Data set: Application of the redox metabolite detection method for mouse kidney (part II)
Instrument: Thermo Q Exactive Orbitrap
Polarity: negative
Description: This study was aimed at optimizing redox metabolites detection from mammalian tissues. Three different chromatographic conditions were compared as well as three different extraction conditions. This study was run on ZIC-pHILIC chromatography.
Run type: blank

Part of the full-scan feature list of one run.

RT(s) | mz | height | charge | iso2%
83 | 94.981 | 7.1e6 | - | -
86 | 143.108 | 7.9e5 | - | -
87 | 95.980 | 4.1e5 | - | -
89 | 106.041 | 1.3e5 | - | -
89 | 169.087 | 6.5e4 | - | -
90 | 76.970 | 5.7e5 | - | -
92 | 166.054 | 5.3e5 | - | -
93 | 94.981 | 7.5e6 | - | -
95 | 91.022 | 6.3e5 | - | -
95 | 80.965 | 1.7e5 | - | -
96 | 169.087 | 6.1e4 | - | -
98 | 135.971 | 6.3e5 | - | -
99 | 100.986 | 1.0e6 | - | -
99 | 95.980 | 4.0e5 | - | -
99 | 114.936 | 1.2e5 | - | -
99 | 336.870 | 6.3e4 | - | -
102 | 143.108 | 7.4e5 | - | -
102 | 76.970 | 5.3e5 | - | -
102 | 88.004 | 1.2e5 | - | -
108 | 94.981 | 7.7e6 | - | -
108 | 143.108 | 7.5e5 | - | -
108 | 114.936 | 1.4e5 | - | -
108 | 87.009 | 9.1e4 | - | -
110 | 313.078 | 1.2e5 | - | -
111 | 298.943 | 8.6e4 | - | -
114 | 94.981 | 7.8e6 | - | -
114 | 100.986 | 9.5e5 | - | -
114 | 125.900 | 6.6e4 | - | -
116 | 114.936 | 1.2e5 | - | -
116 | 223.028 | 8.0e4 | - | -
117 | 166.054 | 5.4e5 | - | -
117 | 76.970 | 5.0e5 | - | -
117 | 239.060 | 2.5e5 | - | -
119 | 135.971 | 7.3e5 | - | -
119 | 213.186 | 1.6e5 | - | -
119 | 241.145 | 1.5e5 | 1 | -
119 | 75.009 | 1.2e5 | - | -
120 | 96.977 | 2.8e5 | - | -
120 | 169.087 | 6.5e4 | - | -
122 | 76.970 | 5.8e5 | - | -
122 | 145.051 | 7.9e4 | - | -
125 | 94.981 | 8.1e6 | - | -
125 | 172.142 | 9.3e4 | - | -
126 | 157.123 | 2.2e6 | 1 | -
126 | 121.029 | 4.7e5 | - | -
128 | 100.986 | 1.0e6 | - | -
129 | 165.041 | 5.6e5 | - | -
131 | 143.108 | 1.1e6 | - | -
131 | 166.054 | 6.0e5 | - | -
131 | 163.062 | 1.5e5 | - | -
131 | 109.041 | 6.5e4 | - | -
132 | 76.970 | 6.0e5 | - | -
132 | 96.977 | 3.0e5 | - | -
132 | 282.911 | 6.3e4 | - | -
134 | 135.971 | 6.9e5 | - | -
134 | 91.022 | 6.5e5 | - | -
138 | 94.981 | 8.4e6 | - | -
138 | 100.986 | 1.0e6 | - | -
138 | 129.092 | 4.2e5 | 1 | -
141 | 172.958 | 5.8e5 | - | -
141 | 135.945 | 4.5e5 | - | -
141 | 232.925 | 2.6e5 | - | -
141 | 310.902 | 8.6e4 | - | -
141 | 194.940 | 7.4e4 | - | -
141 | 225.008 | 6.3e4 | - | -
141 | 370.869 | 6.3e4 | - | -
143 | 95.980 | 4.4e5 | - | -
144 | 96.977 | 3.1e5 | - | -
144 | 114.936 | 1.7e5 | - | -
144 | 187.134 | 6.0e4 | - | -
146 | 112.986 | 1.2e5 | - | -
146 | 132.929 | 1.0e5 | - | -
146 | 100.961 | 6.8e4 | - | -
147 | 115.076 | 9.9e5 | 1 | -
147 | 173.118 | 1.1e5 | - | -
147 | 183.103 | 8.4e4 | - | -
147 | 169.087 | 6.2e4 | - | -
149 | 100.986 | 1.2e6 | - | -
150 | 122.968 | 4.2e5 | - | -
151 | 232.925 | 1.1e5 | - | -
152 | 222.915 | 6.5e4 | - | -
153 | 143.108 | 7.7e5 | - | -
153 | 156.943 | 8.5e4 | - | -
155 | 121.029 | 4.2e5 | - | -
155 | 105.989 | 1.1e5 | - | -
155 | 94.984 | 6.9e4 | - | -
156 | 94.981 | 7.2e6 | - | -
156 | 100.986 | 1.3e6 | - | -
156 | 135.971 | 6.9e5 | - | -
161 | 91.022 | 1.0e6 | - | -
161 | 76.970 | 5.3e5 | - | -
164 | 94.981 | 7.5e6 | - | -
164 | 95.980 | 4.2e5 | - | -
164 | 74.991 | 7.5e4 | - | -
164 | 156.943 | 7.0e4 | - | -
167 | 94.993 | 9.1e4 | - | -
167 | 92.022 | 7.3e4 | - | -
167 | 227.071 | 6.6e4 | - | -
171 | 94.981 | 8.3e6 | - | -
171 | 135.945 | 4.0e5 | - | -
